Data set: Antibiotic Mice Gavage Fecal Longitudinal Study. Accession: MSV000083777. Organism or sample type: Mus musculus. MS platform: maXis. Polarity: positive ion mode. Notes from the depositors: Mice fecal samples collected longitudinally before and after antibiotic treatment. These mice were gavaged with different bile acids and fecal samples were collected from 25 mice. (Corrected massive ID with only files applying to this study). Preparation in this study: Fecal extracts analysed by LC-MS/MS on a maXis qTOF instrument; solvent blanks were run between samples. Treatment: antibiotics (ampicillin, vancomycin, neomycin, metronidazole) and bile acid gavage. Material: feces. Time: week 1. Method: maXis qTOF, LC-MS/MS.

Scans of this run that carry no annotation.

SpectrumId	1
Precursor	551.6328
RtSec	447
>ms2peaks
• peak 551.6328 9999
• peak 184.0741 8528
• peak 298.3467 2375
• peak 184.0387 734
• peak 104.1058 713
• peak 237.1571 644
• peak 293.1998 588
• peak 160.9863 568
• peak 141.0240 526
• peak 181.1596 498
• peak 225.1149 498
• peak 213.1204 478
• peak 191.1773 471
• peak 265.1770 471
• peak 149.1374 464
• peak 391.3333 457
• peak 399.2866 457
• peak 307.1751 450
//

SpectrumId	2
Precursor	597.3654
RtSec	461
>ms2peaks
• peak 123.0454 9999
• peak 595.4541 9355
• peak 147.0442 6386
• peak 389.3056 6059
• peak 403.3573 4387
• peak 311.2177 3288
• peak 390.3080 1889
• peak 404.3586 1854
• peak 361.3105 1694
• peak 163.0767 1528
• peak 190.0586 1383
• peak 124.0471 1326
• peak 389.2528 1144
• peak 427.3607 1057
• peak 217.0521 970
• peak 165.0865 934
• peak 137.1316 869
• peak 148.0451 832
//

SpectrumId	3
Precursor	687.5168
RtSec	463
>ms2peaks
• peak 333.2410 9999
• peak 334.2445 3005
• peak 377.2621 2239
• peak 378.2679 1466
• peak 310.1780 854
• peak 332.0906 796
• peak 333.1946 652
• peak 335.2283 594
• peak 404.7114 531
• peak 106.0725 502
• peak 149.1409 462
• peak 377.0562 438
• peak 337.2289 433
• peak 669.4927 427
• peak 337.2627 410
• peak 273.1611 404
• peak 293.2463 398
• peak 195.1082 387
//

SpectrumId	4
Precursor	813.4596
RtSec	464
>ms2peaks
• peak 377.2671 9999
• peak 378.2694 3650
• peak 337.2708 2583
• peak 413.1756 1686
• peak 338.2724 787
• peak 387.1591 721
• peak 263.2390 717
• peak 379.2715 597
• peak 674.4101 478
• peak 339.2811 466
• peak 184.0721 457
• peak 139.1122 441
• peak 393.2581 433
• peak 704.4055 433
• peak 375.2375 420
• peak 245.2258 400
• peak 442.1721 400
• peak 401.1389 375
//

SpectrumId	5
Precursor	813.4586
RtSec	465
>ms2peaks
• peak 377.2675 9999
• peak 337.2765 2475
• peak 378.2675 1523
• peak 413.1739 1129
• peak 414.1813 908
• peak 393.2639 683
• peak 245.2240 595
• peak 459.3029 555
• peak 385.1380 543
• peak 459.3380 530
• peak 375.2451 490
• peak 184.0723 478
• peak 263.2397 430
• peak 674.3774 418
• peak 387.1583 410
• peak 411.1799 410
• peak 696.4662 406
• peak 663.3661 350
//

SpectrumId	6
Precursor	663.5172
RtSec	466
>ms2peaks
• peak 377.2662 9999
• peak 309.2365 4545
• peak 378.2719 2881
• peak 661.4682 1169
• peak 310.2407 945
• peak 379.2725 420
• peak 355.2426 374
• peak 175.1395 353
• peak 537.2909 312
• peak 423.2961 308
• peak 197.1052 294
• peak 136.1235 290
• peak 136.0618 283
• peak 371.2988 276
• peak 149.0998 269
• peak 179.1140 266
• peak 189.1189 266
• peak 148.0013 262
//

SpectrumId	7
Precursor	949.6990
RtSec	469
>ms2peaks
• peak 383.3665 9999
• peak 263.2384 2296
• peak 384.3726 1993
• peak 245.2240 1865
• peak 243.2059 878
• peak 337.2750 847
• peak 401.3755 826
• peak 264.2411 581
• peak 161.1346 573
• peak 402.3809 507
• peak 179.1832 405
• peak 271.2419 379
• peak 377.2732 376
• peak 559.3925 355
• peak 383.2860 347
• peak 107.0882 339
• peak 165.1619 310
• peak 149.1307 295
//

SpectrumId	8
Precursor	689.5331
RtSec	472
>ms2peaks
• peak 377.2663 9999
• peak 378.2696 2457
• peak 335.2573 1543
• peak 332.2265 477
• peak 336.2622 413
• peak 331.2235 345
• peak 379.2771 213
//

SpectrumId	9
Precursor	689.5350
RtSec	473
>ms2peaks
• peak 377.2649 9999
• peak 335.2553 2187
• peak 378.2678 1875
• peak 331.2223 602
• peak 332.2274 569
• peak 336.2576 472
• peak 379.2708 444
//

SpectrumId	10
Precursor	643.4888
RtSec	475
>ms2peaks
• peak 331.2259 9999
• peak 332.2327 2898
• peak 165.0914 1827
• peak 335.2571 1824
• peak 471.3849 1369
• peak 333.2334 992
• peak 465.3687 748
• peak 167.0965 301
• peak 365.1149 281
• peak 102.0960 261
• peak 163.1508 244
• peak 259.2038 244
• peak 191.1868 241
• peak 242.1493 237
• peak 561.3894 237
• peak 307.2628 231
• peak 332.1541 224
• peak 177.1672 214
//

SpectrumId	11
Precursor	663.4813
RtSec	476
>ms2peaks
• peak 663.4794 9999
• peak 348.2874 1808
• peak 661.4605 1274
• peak 337.2354 1055
• peak 349.2320 835
• peak 350.2441 611
• peak 365.2450 551
• peak 660.5001 510
• peak 489.4159 492
• peak 93.9424 474
• peak 338.2636 456
• peak 252.1283 445
• peak 367.2585 438
• peak 235.1721 433
• peak 137.0970 421
• peak 185.1343 421
• peak 376.2595 409
• peak 660.4653 409
//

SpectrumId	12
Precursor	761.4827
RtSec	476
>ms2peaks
• peak 761.4806 9999
• peak 184.0746 1197
• peak 664.4293 1051
• peak 185.0787 753
• peak 227.1883 445
• peak 105.0301 418
• peak 399.1996 392
• peak 183.1027 387
• peak 123.1190 371
• peak 191.1721 371
• peak 105.0655 355
• peak 759.5302 355
• peak 191.1372 350
• peak 301.2068 350
• peak 377.2639 350
• peak 206.1608 345
• peak 102.0576 340
• peak 618.4028 335
//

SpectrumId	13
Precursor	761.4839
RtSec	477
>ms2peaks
• peak 761.4886 9999
• peak 184.0706 718
• peak 403.2869 318
• peak 665.4332 293
• peak 331.2218 270
• peak 718.4759 248
• peak 398.2132 221
• peak 618.4122 208
• peak 758.5045 192
• peak 664.4293 180
• peak 717.4791 165
• peak 207.1402 163
• peak 292.0885 144
• peak 284.1943 142
• peak 365.2346 142
• peak 664.4693 140
• peak 217.1442 138
• peak 133.0952 132
//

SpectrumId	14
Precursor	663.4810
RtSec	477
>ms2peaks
• peak 663.4800 9999
• peak 349.2375 2246
• peak 661.4734 1809
• peak 331.2207 908
• peak 149.1225 868
• peak 229.1562 851
• peak 307.2264 762
• peak 337.2316 762
• peak 335.2500 722
• peak 279.2224 713
• peak 239.1362 665
• peak 661.3467 657
• peak 107.0883 592
• peak 404.2987 592
• peak 228.1357 584
• peak 137.1300 568
• peak 164.1432 551
• peak 218.1335 535
//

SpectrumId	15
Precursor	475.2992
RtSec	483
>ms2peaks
• peak 177.0545 9999
• peak 145.0270 5995
• peak 178.0597 1128
• peak 251.0480 1063
• peak 177.0003 585
• peak 119.0883 568
• peak 97.0686 535
• peak 146.1085 527
• peak 363.1710 519
• peak 109.1012 511
• peak 89.0319 478
• peak 117.0344 478
//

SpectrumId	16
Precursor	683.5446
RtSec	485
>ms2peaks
• peak 353.2662 9999
• peak 354.2676 1937
• peak 351.2249 1311
• peak 218.1653 741
• peak 137.1278 634
• peak 243.0482 634
• peak 99.0800 534
• peak 681.4728 534
• peak 191.1261 527
• peak 510.3499 477
• peak 103.0817 470
• peak 202.1206 456
• peak 177.1089 449
• peak 324.1740 427
• peak 210.1360 420
• peak 170.0542 406
//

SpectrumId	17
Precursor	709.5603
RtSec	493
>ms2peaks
• peak 353.2657 9999
• peak 379.2827 6586
• peak 354.2698 1848
• peak 380.2881 991
• peak 381.2893 424
• peak 350.2764 413
• peak 355.2749 265
• peak 184.0781 237
• peak 707.5099 220
• peak 707.4587 205
//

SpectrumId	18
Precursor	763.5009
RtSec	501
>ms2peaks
• peak 763.5035 9999
• peak 379.2744 2384
• peak 405.2886 1942
• peak 411.2408 1103
• peak 339.2882 1074
• peak 191.1330 971
• peak 761.5285 933
• peak 363.1666 923
• peak 761.5607 914
• peak 155.1103 904
• peak 536.4031 886
• peak 295.1013 848
• peak 395.3275 839
• peak 285.1206 820
• peak 403.2866 820
• peak 107.0934 810
• peak 365.2093 792
• peak 761.4826 792
//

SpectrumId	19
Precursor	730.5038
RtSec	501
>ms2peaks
• peak 379.2816 9999
• peak 306.2775 9467
• peak 377.2689 5185
• peak 307.2812 2405
• peak 380.2881 743
• peak 376.3218 623
• peak 375.2454 583
• peak 378.2702 503
• peak 378.2977 496
• peak 277.2133 467
• peak 211.1480 375
• peak 376.2567 346
• peak 377.2031 346
• peak 299.0574 281
• peak 197.1157 277
• peak 322.2192 273
• peak 193.0843 270
• peak 375.1118 262
//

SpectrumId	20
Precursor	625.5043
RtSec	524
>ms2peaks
• peak 622.0308 9999
• peak 623.0349 2973
• peak 540.0061 1180
• peak 477.9930 754
• peak 279.2308 713
• peak 455.9869 514
• peak 558.0201 480
• peak 95.0872 460
• peak 413.9908 404
• peak 541.0168 358
• peak 623.5129 337
• peak 109.0999 316
• peak 478.9833 289
• peak 147.1143 283
• peak 261.2136 281
• peak 331.9486 265
• peak 623.4781 265
• peak 349.1210 263
//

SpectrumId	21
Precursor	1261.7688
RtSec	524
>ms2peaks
• peak 366.1417 9999
• peak 204.0863 2203
• peak 367.1378 1240
• peak 368.1408 383
• peak 367.0954 349
• peak 186.0800 345
• peak 168.0667 335
• peak 389.9757 249
• peak 572.5287 242
• peak 205.0837 235
• peak 529.2021 235
• peak 144.0630 228
• peak 170.1087 228
• peak 188.0762 228
• peak 831.1998 224
• peak 138.0535 211
• peak 576.4228 204
//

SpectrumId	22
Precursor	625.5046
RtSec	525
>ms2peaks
• peak 622.0319 9999
• peak 623.0328 4162
• peak 539.9985 1974
• peak 558.0236 818
• peak 477.9860 746
• peak 279.2288 713
• peak 261.2234 641
• peak 393.9687 474
• peak 475.9959 460
• peak 455.9864 429
• peak 541.0017 416
• peak 121.0943 399
• peak 496.0031 399
• peak 391.9745 388
• peak 413.9835 377
• peak 457.9818 363
• peak 243.2190 361
• peak 165.1656 347
//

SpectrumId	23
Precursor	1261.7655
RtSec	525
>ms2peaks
• peak 366.1404 9999
• peak 204.0855 2267
• peak 367.1443 1154
• peak 186.0754 670
• peak 368.1504 280
//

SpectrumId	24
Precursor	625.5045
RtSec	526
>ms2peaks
• peak 622.0284 9999
• peak 623.0340 3274
• peak 540.0001 1555
• peak 279.2327 727
• peak 393.9727 489
• peak 477.9903 486
• peak 541.0062 452
• peak 558.0139 388
• peak 475.9928 372
• peak 261.2229 352
• peak 109.1040 347
• peak 455.9875 289
• peak 351.9637 287
• peak 413.9746 265
• peak 331.9559 240
• peak 119.0858 238
• peak 95.0850 236
• peak 415.9702 229
//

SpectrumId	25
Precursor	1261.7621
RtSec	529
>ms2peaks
• peak 366.1391 9999
• peak 204.0869 1515
• peak 367.1437 1114
• peak 186.0757 671
• peak 368.1456 360
• peak 205.0895 294
• peak 572.5306 292
• peak 528.1958 202
//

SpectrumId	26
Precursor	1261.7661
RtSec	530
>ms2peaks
• peak 366.1392 9999
• peak 367.1443 1788
• peak 204.0870 1378
• peak 186.0766 577
• peak 368.1436 289
//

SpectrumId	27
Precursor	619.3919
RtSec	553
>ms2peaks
• peak 540.0074 9999
• peak 181.1200 3623
• peak 477.9946 2527
• peak 558.0159 1814
• peak 455.9931 1614
• peak 393.9757 1599
• peak 351.9575 1432
• peak 125.0582 1192
• peak 413.9749 1106
• peak 415.9719 1044
• peak 331.9502 995
• peak 539.9573 958
• peak 353.9558 895
• peak 475.9912 895
• peak 163.1148 776
• peak 164.1138 584
• peak 269.9335 550
• peak 457.9831 498
//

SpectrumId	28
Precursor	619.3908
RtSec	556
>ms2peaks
• peak 540.0104 9999
• peak 181.1228 5629
• peak 477.9868 3247
• peak 475.9955 2364
• peak 163.1084 2107
• peak 558.0209 2004
• peak 455.9817 1476
• peak 415.9738 1468
• peak 182.1243 1205
• peak 331.9542 1160
• peak 125.0636 1153
• peak 413.9814 1018
• peak 541.0162 1005
• peak 247.1690 940
• peak 221.1532 915
• peak 539.9613 870
• peak 457.9884 818
• peak 126.0602 792
//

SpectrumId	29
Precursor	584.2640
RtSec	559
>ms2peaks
• peak 299.1389 9999
• peak 286.1311 2671
• peak 300.1425 1963
• peak 287.1364 428
• peak 227.1174 348
• peak 269.1044 330
• peak 145.1025 266
• peak 301.1472 261
• peak 271.1063 256
• peak 584.2651 227
//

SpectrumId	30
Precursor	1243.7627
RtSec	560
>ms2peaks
• peak 366.1388 9999
• peak 204.0872 1477
• peak 367.1406 1052
• peak 186.0767 606
• peak 368.1281 591
• peak 536.5105 482
• peak 202.1159 410
• peak 529.1951 410
• peak 306.2903 384
• peak 554.5125 342
• peak 275.0309 337
• peak 366.8564 306
//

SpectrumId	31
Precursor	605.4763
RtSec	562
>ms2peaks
• peak 605.4783 9999
• peak 307.2227 3369
• peak 321.2382 2170
• peak 308.2261 479
• peak 121.1032 365
• peak 322.2440 340
• peak 309.1203 281
• peak 145.1096 260
• peak 218.1966 235
• peak 95.0848 210
• peak 603.4511 207
• peak 205.1660 201
• peak 177.0535 198
• peak 181.1194 198
• peak 208.1220 195
• peak 161.1434 192
• peak 531.3900 192
• peak 184.0809 189
//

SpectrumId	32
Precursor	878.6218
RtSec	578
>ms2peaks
• peak 554.5162 9999
• peak 536.5059 8695
• peak 555.5156 3235
• peak 537.4990 2539
• peak 282.2753 1867
• peak 264.2657 1442
• peak 538.4905 876
• peak 519.4856 803
• peak 247.2441 754
• peak 272.2574 704
• peak 538.5368 622
• peak 556.5207 614
• peak 461.4413 606
• peak 121.1069 565
• peak 399.2260 565
• peak 180.1114 532
• peak 129.0918 524
• peak 217.1185 508
//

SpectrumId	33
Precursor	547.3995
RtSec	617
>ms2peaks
• peak 177.0565 9999
• peak 145.0309 5815
• peak 178.0644 2851
• peak 298.3438 1849
• peak 195.1286 1317
• peak 121.0980 1160
• peak 259.1901 1050
• peak 109.1044 1034
• peak 137.0627 1034
• peak 313.2846 940
• peak 219.2050 925
• peak 134.0337 893
//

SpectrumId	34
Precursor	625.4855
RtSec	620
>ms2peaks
• peak 622.0319 9999
• peak 623.0336 2912
• peak 540.0051 1090
• peak 477.9937 885
• peak 539.9656 556
• peak 331.9492 540
• peak 393.9612 439
• peak 621.8983 413
• peak 558.0330 345
• peak 109.1019 335
• peak 349.9604 319
• peak 233.1531 316
• peak 475.9960 273
• peak 317.2127 263
• peak 560.0061 263
• peak 310.9907 254
• peak 265.9524 238
• peak 332.2323 231
//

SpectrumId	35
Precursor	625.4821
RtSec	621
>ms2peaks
• peak 622.0307 9999
• peak 623.0381 4174
• peak 540.0048 1202
• peak 625.4780 844
• peak 558.0273 695
• peak 415.9693 638
• peak 541.0178 613
• peak 477.9896 596
• peak 393.9782 486
• peak 622.9626 404
• peak 559.0218 277
• peak 623.4847 269
• peak 175.1083 266
• peak 125.0971 259
• peak 268.9204 255
• peak 621.9032 252
• peak 329.1917 241
• peak 259.1643 238
//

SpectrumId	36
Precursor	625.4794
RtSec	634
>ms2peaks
• peak 622.0419 9999
• peak 623.0350 3955
• peak 540.0029 3562
• peak 477.9972 1196
• peak 541.0139 1114
• peak 455.9789 1059
• peak 393.9761 1041
• peak 622.9805 913
• peak 361.1609 850
• peak 558.0532 758
• peak 332.2331 749
• peak 135.1234 712
• peak 311.9399 703
• peak 456.9879 657
• peak 212.9164 648
• peak 575.3760 612
• peak 314.1987 603
• peak 566.4484 584
//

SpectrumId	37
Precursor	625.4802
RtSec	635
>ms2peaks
• peak 622.0336 9999
• peak 623.0406 4047
• peak 540.0104 2234
• peak 625.4886 943
• peak 477.9873 883
• peak 621.9573 629
• peak 479.0080 582
• peak 475.9911 508
• peak 175.0296 502
• peak 164.9162 468
• peak 200.9373 455
• peak 359.1911 455
• peak 163.1509 442
• peak 234.1566 442
• peak 405.3745 442
• peak 219.0571 435
• peak 109.1060 428
• peak 424.9804 415
//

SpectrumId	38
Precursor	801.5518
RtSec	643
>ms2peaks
• peak 801.5500 9999
• peak 521.3029 1055
• peak 135.0036 574
• peak 741.5684 510
• peak 740.5583 469
• peak 522.3046 434
• peak 338.2785 410
• peak 319.1282 393
• peak 320.2730 387
• peak 147.9991 363
• peak 363.2957 358
• peak 636.4924 352
//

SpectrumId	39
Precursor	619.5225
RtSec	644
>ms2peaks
• peak 540.0028 9999
• peak 475.9924 6645
• peak 337.2729 6103
• peak 477.9888 3838
• peak 455.9893 3596
• peak 558.0184 3444
• peak 339.2867 3322
• peak 259.2018 3293
• peak 393.9552 3232
• peak 415.9805 3232
• peak 617.4761 2568
• peak 333.9567 2417
• peak 617.5331 2265
• peak 135.1176 2235
• peak 528.4916 2206
• peak 287.9475 2114
• peak 413.9918 2085
• peak 371.9842 2024
//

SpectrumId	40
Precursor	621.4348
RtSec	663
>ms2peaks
• peak 447.2924 9999
• peak 175.1340 9462
• peak 233.1812 6645
• peak 313.1997 6645
• peak 621.4318 5908
• peak 467.3327 5102
• peak 208.8966 5034
• peak 142.9364 4697
• peak 254.8158 4631
• peak 380.7643 4428
• peak 388.1706 4362
• peak 255.1579 4294
• peak 197.1088 4025
• peak 266.8487 4025
• peak 117.0917 3960
//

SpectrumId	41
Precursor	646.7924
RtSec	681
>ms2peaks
• peak 505.3274 9999
• peak 233.1765 9667
• peak 447.2953 7470
• peak 273.1884 7280
• peak 175.1352 5576
• peak 157.1233 5219
• peak 215.1447 5219
• peak 247.8284 5029
• peak 563.3818 4780
• peak 621.4186 4504
• peak 467.3100 4450
• peak 244.1617 4231
• peak 389.2545 4148
• peak 157.1048 3764
• peak 291.2148 3545
• peak 342.2205 3515
• peak 331.2107 3379
• peak 564.3759 3352
//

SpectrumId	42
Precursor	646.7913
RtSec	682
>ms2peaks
• peak 186.1234 9999
• peak 389.2514 7284
• peak 505.3395 6982
• peak 215.1475 5444
• peak 621.4216 5165
• peak 244.1664 5004
• peak 447.2956 4904
• peak 409.2691 4296
• peak 380.2435 4006
• peak 273.1829 3991
• peak 563.3735 3527
• peak 117.0889 3513
• peak 467.3126 3469
• peak 313.1956 3454
• peak 438.2898 3337
• peak 175.1282 3252
• peak 438.7918 3047
• peak 228.8168 2932
//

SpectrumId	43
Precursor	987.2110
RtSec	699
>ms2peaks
• peak 326.3777 9999
• peak 639.4963 1576
• peak 175.1382 1133
• peak 327.3848 1053
• peak 87.0452 748
• peak 159.1414 667
• peak 136.0512 547
• peak 311.2263 530
• peak 399.9040 466
• peak 166.0741 458
//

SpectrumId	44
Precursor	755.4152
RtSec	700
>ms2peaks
• peak 639.4963 9999
• peak 640.5030 2842
• peak 641.5048 1171
• peak 303.2258 637
• peak 138.9097 542
• peak 197.9938 470
• peak 359.2582 470
• peak 139.1152 427
• peak 338.2809 419
//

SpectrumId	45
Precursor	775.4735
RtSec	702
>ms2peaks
• peak 639.4953 9999
• peak 640.4930 4985
• peak 641.4945 1068
• peak 158.9676 1012
• peak 503.3369 572
• peak 325.1693 543
//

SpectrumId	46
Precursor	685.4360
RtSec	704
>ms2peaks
• peak 685.4335 9999
• peak 685.3364 270
//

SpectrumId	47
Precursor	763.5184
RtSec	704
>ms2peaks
• peak 101.0721 9999
• peak 639.4973 6010
• peak 640.4969 1606
• peak 102.0719 618
• peak 146.9377 468
//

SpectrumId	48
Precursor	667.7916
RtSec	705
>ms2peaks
• peak 667.7896 9999
• peak 186.1256 2276
• peak 244.1677 1932
• peak 438.2910 1909
• peak 233.1735 1545
• peak 409.2658 1477
• peak 215.1438 1454
• peak 505.3309 1438
• peak 389.2467 1393
• peak 447.2904 1393
• peak 175.1301 1224
• peak 467.3111 1140
• peak 157.1074 1098
• peak 273.1880 1067
• peak 563.3855 1006
• peak 467.8075 918
• peak 351.2219 834
• peak 322.2079 811
//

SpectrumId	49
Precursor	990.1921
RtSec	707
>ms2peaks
• peak 326.3771 9999
• peak 327.3811 2373
• peak 990.1913 1066
• peak 639.5000 484
• peak 328.3824 442
• peak 175.1316 410
• peak 215.1521 309
• peak 244.1629 309
• peak 101.0956 255
• peak 157.1135 250
• peak 273.1889 240
• peak 186.1267 227
• peak 640.4955 222
• peak 447.7961 214
• peak 374.8472 205
//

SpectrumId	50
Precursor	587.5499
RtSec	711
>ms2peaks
• peak 587.5469 9999
• peak 310.0772 579
• peak 90.9777 529
• peak 218.8894 512
• peak 147.0035 487
• peak 331.2274 487
//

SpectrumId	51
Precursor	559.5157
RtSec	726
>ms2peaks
• peak 559.5201 9999
• peak 458.4039 571
//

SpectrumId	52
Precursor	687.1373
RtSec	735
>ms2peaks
• peak 687.1348 9999
• peak 447.2909 4159
• peak 186.1227 3932
• peak 215.1461 3062
• peak 409.2692 2445
• peak 679.4620 2397
• peak 438.2891 2372
• peak 685.4284 2232
• peak 244.1670 2110
• peak 117.0923 2098
• peak 233.1759 1872
• peak 302.2079 1872
• peak 273.1845 1847
• peak 505.3390 1786
• peak 389.2496 1695
• peak 157.1004 1653
• peak 563.3698 1623
• peak 351.2207 1598
//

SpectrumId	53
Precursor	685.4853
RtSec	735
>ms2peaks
• peak 186.1246 9999
• peak 447.2956 9872
• peak 117.0929 7143
• peak 273.1879 6352
• peak 175.1335 5497
• peak 389.2502 5288
• peak 157.1221 5112
• peak 505.3421 4436
• peak 438.2852 4355
• peak 448.2987 3742
• peak 563.3789 3581
• peak 409.7747 3532
• peak 467.3125 3515
• peak 496.3224 3484
• peak 679.4598 3242
• peak 409.2675 3112
• peak 331.2146 3064
• peak 215.1470 3032
//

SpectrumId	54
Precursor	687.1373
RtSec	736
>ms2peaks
• peak 687.1418 9999
• peak 447.2909 2752
• peak 215.1434 2481
• peak 186.1244 2395
• peak 389.2487 1977
• peak 438.2894 1797
• peak 244.1668 1775
• peak 679.4555 1763
• peak 505.3351 1620
• peak 247.8310 1508
• peak 621.4182 1505
• peak 157.1001 1388
• peak 380.2495 1350
• peak 467.3040 1350
• peak 273.1869 1294
• peak 267.1778 1264
• peak 685.4464 1212
• peak 175.1332 1178
//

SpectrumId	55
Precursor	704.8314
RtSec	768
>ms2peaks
• peak 186.1226 9999
• peak 447.2962 6371
• peak 215.1468 6059
• peak 244.1655 5683
• peak 273.1854 5629
• peak 563.3775 4072
• peak 409.2674 3845
• peak 679.4631 3803
• peak 496.8379 3520
• peak 175.1345 3493
• peak 267.1812 3440
• peak 177.1175 3347
• peak 554.3679 3078
• peak 505.3365 3025
• peak 157.1253 2929
• peak 438.2838 2929
• peak 621.4240 2756
• peak 380.7464 2676
//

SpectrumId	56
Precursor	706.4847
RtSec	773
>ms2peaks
• peak 706.4860 9999
• peak 467.3100 724
• peak 409.2589 719
• peak 244.1640 620
• peak 505.3369 619
• peak 438.2890 613
• peak 186.1235 589
• peak 389.2527 567
• peak 215.1440 554
• peak 380.2477 529
• peak 247.8283 522
• peak 496.3300 489
• peak 273.1870 456
• peak 117.0890 442
• peak 438.7892 421
• peak 157.1028 413
• peak 157.1234 394
• peak 447.2946 391
//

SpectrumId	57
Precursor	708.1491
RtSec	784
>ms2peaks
• peak 706.4805 9999
• peak 706.1464 9189
• peak 186.1241 438
• peak 496.3323 334
• peak 679.4563 281
• peak 438.2854 280
• peak 409.2692 271
• peak 380.2462 267
• peak 525.3466 257
• peak 215.1428 255
• peak 409.7596 235
• peak 247.8292 234
• peak 248.1625 221
• peak 273.1818 220
• peak 467.3082 203
//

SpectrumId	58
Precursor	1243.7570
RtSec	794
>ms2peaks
• peak 366.1378 9999
• peak 204.0877 1997
• peak 367.1430 1231
• peak 861.6218 513
• peak 186.0852 493
• peak 107.9695 458
• peak 49.9017 445
• peak 366.0865 438
• peak 203.1276 417
• peak 592.7050 390
//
